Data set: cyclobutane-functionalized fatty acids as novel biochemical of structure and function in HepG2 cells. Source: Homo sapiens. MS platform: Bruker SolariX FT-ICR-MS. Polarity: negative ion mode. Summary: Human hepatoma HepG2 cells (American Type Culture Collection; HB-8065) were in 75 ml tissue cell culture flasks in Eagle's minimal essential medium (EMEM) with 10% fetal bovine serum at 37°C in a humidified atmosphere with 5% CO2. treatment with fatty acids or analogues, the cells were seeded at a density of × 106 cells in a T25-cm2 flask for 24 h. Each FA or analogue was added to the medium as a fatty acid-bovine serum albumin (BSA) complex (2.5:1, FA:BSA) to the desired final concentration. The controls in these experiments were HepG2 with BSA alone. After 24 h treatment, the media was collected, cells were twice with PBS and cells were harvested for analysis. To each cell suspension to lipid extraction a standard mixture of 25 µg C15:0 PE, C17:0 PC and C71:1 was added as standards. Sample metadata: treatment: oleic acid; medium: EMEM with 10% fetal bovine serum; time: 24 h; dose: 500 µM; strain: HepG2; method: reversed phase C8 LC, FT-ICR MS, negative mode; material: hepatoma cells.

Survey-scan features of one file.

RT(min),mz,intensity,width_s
51.45,898.556,2.4e5,27
51.49,749.565,7.3e5,40
51.49,832.579,5.1e5,36
51.49,830.551,2.9e5,35
51.49,966.540,1.9e5,22
51.52,872.541,1.8e5,29
51.52,804.539,1.6e5,27
51.55,804.558,1.6e6,32
51.55,831.554,1.4e5,28
51.55,833.581,1.3e5,37
51.57,747.550,1.6e5,44
51.58,830.572,3.3e6,34
51.58,804.577,1.3e5,21
51.60,806.564,2.6e5,24
51.60,276.876,1.9e5,33
51.63,831.596,1.4e5,29
51.66,805.561,7.3e5,37
51.72,791.546,1.9e5,41
51.72,981.102,1.4e5,9
51.90,671.069,1.6e5,73
52.18,827.085,1.6e5,92
52.26,981.101,1.5e5,36
52.67,671.069,1.5e5,73
55.09,671.070,1.7e5,13
55.61,981.101,1.3e5,16
56.00,671.069,1.4e5,52
57.11,671.069,1.4e5,47
58.21,827.085,1.6e5,150
58.75,671.069,1.5e5,92
